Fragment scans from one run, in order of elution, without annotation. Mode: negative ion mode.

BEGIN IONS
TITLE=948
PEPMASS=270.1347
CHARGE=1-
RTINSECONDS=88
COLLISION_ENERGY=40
137.916 4
201.071 25
202.079 100
203.087 81
270.137 7
END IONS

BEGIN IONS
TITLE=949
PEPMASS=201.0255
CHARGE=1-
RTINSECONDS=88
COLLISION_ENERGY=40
59.014 100
60.017 4
121.030 49
END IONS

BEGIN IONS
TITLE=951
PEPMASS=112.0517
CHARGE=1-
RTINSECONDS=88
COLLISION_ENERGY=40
70.906 100
END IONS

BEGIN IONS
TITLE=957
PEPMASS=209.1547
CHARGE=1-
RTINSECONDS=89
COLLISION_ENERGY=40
61.988 8
121.030 13
201.071 26
202.079 100
203.087 87
209.155 33
END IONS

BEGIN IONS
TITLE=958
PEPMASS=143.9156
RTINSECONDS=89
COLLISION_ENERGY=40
61.988 100
99.926 40
143.915 6
END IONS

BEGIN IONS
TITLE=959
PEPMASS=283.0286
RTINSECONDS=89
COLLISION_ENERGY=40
59.014 19
201.026 17
201.072 21
202.079 100
203.087 82
END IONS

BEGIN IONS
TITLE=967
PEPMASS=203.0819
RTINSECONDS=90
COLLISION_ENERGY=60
59.014 100
121.030 32
201.072 31
END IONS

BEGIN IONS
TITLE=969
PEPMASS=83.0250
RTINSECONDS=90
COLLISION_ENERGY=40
68.002 6
83.025 100
END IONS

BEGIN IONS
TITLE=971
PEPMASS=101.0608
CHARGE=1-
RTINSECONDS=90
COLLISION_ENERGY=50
59.014 7
101.061 100
END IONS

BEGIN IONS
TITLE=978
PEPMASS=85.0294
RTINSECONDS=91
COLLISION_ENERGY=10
57.994 39
85.030 100
END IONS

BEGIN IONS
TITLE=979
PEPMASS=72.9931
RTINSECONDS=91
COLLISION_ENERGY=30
63.696 12
72.993 100
END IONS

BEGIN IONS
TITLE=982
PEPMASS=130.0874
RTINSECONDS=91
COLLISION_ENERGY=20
61.988 13
130.087 100
END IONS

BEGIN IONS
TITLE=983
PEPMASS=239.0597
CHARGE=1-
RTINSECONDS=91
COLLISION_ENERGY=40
59.014 14
61.989 8
74.991 8
91.022 9
149.010 4
196.979 6
201.072 14
202.079 65
203.087 54
223.028 100
END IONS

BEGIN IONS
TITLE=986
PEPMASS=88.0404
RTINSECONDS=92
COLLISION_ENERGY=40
52.863 7
65.377 6
88.040 100
END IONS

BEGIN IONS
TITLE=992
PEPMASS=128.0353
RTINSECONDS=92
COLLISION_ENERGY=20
99.994 7
128.035 100
END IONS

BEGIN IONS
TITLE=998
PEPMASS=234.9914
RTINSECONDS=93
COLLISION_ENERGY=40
59.014 100
100.934 44
131.973 7
175.963 5
198.970 6
201.072 8
202.079 24
203.087 22
END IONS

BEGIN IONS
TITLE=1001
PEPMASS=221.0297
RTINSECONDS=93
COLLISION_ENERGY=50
59.014 10
61.988 5
78.927 5
85.003 5
201.072 26
202.079 100
203.087 96
END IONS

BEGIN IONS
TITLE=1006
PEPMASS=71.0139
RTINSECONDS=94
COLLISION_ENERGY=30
54.864 10
71.014 100
END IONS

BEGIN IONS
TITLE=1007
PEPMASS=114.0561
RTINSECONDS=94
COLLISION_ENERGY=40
51.705 6
68.043 6
87.686 6
114.056 100
END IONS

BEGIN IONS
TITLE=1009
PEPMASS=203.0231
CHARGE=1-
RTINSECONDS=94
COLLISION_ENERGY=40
59.014 100
60.017 5
201.071 20
203.024 14
END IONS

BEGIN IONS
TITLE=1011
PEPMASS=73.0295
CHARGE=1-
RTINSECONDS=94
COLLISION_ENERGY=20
50.115 75
57.043 81
70.241 100
END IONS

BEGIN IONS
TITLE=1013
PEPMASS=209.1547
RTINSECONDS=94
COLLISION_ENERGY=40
120.022 23
121.029 100
201.071 19
202.079 73
203.087 61
209.155 32
END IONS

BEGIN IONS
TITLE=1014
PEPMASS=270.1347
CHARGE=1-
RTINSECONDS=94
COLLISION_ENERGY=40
201.071 29
202.079 100
203.087 84
270.133 9
END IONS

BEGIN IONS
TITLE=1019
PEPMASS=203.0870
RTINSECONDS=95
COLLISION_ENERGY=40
59.014 100
77.870 4
201.072 21
203.087 84
END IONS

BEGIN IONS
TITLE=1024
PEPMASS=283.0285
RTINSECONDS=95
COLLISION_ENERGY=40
59.014 14
201.026 13
201.071 32
202.079 100
203.087 91
END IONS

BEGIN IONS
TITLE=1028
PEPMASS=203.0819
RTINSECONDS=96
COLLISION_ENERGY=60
59.014 100
168.143 5
201.071 30
END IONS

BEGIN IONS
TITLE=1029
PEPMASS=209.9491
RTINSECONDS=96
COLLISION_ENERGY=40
61.988 100
209.949 38
END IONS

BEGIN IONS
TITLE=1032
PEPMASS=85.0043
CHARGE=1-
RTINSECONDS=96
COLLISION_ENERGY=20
55.848 98
63.433 92
79.565 88
80.159 100
END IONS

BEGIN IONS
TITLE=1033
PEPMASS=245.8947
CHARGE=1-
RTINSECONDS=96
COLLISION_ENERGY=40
61.988 100
199.902 23
202.079 9
203.087 7
245.895 18
END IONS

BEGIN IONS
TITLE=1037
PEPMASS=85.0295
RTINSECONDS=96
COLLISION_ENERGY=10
57.993 34
85.030 100
END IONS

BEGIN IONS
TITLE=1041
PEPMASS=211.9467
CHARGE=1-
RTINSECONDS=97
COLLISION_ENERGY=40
61.988 100
202.079 9
203.087 7
211.947 36
END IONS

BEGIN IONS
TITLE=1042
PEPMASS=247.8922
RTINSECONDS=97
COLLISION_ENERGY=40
61.988 100
63.993 4
201.900 21
202.079 11
203.088 8
247.893 17
END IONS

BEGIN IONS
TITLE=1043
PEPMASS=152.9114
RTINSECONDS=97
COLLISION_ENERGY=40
61.989 5
106.919 100
END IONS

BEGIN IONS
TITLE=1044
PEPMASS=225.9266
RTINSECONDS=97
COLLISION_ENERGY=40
61.988 100
202.079 10
203.087 10
225.927 30
END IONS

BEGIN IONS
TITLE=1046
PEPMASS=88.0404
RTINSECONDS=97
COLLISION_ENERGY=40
88.040 100
END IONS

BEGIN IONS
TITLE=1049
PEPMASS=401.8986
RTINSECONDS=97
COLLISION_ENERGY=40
61.988 100
146.966 71
201.071 13
202.079 41
203.087 27
231.945 5
END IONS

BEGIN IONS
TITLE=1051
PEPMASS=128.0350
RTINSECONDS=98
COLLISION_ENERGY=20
59.260 3
65.067 3
128.035 100
END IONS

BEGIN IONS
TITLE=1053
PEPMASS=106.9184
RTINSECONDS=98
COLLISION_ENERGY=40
54.901 4
65.999 4
90.924 7
106.919 100
END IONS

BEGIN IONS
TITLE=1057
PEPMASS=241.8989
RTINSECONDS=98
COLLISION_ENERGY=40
61.988 21
103.920 100
149.913 42
195.906 21
201.072 6
202.079 28
203.087 25
213.917 40
END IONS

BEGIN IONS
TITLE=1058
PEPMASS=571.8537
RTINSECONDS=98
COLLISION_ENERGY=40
61.988 71
146.966 100
201.072 14
202.079 60
203.087 45
231.943 16
316.921 6
END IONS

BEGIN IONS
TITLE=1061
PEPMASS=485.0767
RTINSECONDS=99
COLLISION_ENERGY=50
59.014 9
61.989 6
201.072 27
202.079 100
203.087 85
END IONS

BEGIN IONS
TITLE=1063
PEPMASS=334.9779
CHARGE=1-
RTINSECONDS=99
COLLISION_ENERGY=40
61.988 100
115.929 41
201.072 7
202.079 31
203.087 28
207.915 52
225.990 4
334.978 19
END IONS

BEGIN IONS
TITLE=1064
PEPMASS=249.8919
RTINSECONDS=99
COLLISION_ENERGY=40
61.988 100
201.072 17
202.079 90
202.103 5
203.087 75
203.900 21
249.893 22
END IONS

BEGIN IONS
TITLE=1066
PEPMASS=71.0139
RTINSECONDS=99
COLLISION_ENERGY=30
54.237 10
54.623 9
56.637 11
60.191 10
71.014 100
END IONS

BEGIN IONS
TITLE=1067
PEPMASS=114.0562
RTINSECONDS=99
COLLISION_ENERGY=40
67.938 6
82.831 7
93.328 7
99.675 7
112.195 6
114.056 100
END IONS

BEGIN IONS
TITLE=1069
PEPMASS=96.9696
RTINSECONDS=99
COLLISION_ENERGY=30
53.023 63
56.054 68
78.959 100
END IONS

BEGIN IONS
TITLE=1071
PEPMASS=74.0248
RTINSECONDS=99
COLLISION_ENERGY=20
72.046 5
74.025 100
END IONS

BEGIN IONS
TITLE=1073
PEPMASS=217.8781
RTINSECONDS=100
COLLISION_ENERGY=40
59.014 11
60.017 5
61.988 22
125.892 28
171.885 44
201.071 26
202.079 100
203.087 83
END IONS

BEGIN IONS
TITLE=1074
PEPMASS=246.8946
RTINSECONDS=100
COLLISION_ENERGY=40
61.988 10
201.072 23
202.079 100
203.087 80
END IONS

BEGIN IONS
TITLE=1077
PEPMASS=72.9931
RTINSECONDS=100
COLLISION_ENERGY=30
50.194 14
51.043 16
52.631 14
59.582 17
72.993 100
END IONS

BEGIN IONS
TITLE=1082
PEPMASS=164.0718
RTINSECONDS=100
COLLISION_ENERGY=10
163.897 31
164.022 50
164.058 27
164.073 100
END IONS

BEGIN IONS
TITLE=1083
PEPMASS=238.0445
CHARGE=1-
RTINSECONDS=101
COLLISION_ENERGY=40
61.988 100
110.981 30
201.071 9
202.079 33
203.087 27
END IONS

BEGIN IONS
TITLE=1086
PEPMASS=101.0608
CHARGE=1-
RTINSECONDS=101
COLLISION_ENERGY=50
59.014 7
101.061 100
END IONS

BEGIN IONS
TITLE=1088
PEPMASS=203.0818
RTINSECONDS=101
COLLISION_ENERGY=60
59.014 100
201.072 35
END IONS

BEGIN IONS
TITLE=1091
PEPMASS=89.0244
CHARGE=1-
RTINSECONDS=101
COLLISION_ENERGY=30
69.492 3
69.968 3
76.874 4
89.024 100
END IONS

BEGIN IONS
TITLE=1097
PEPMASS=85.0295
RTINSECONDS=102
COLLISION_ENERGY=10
57.993 21
85.030 100
END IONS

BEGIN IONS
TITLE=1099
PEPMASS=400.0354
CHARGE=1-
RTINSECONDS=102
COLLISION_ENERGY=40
59.909 4
119.906 14
132.915 5
145.909 73
201.071 24
202.079 100
203.088 78
272.972 47
400.037 26
END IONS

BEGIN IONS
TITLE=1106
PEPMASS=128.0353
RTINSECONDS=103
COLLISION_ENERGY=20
109.761 3
128.035 100
END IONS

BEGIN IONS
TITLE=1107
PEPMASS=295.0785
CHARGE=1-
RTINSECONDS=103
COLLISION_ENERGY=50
201.072 21
202.079 100
203.035 5
203.087 78
END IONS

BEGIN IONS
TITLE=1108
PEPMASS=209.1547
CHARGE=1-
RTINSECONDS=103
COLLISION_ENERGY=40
61.989 4
121.030 13
201.072 24
202.079 100
203.087 76
209.155 40
END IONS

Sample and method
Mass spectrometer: Thermo Orbitrap Exploris 120
Sample: run type: pooled QC; material: Tumor cells; chromatography: HILIC; Atlantis Premier BEH Z-HILIC Column (2.1 × 100 mm, 1.7 μm)
Data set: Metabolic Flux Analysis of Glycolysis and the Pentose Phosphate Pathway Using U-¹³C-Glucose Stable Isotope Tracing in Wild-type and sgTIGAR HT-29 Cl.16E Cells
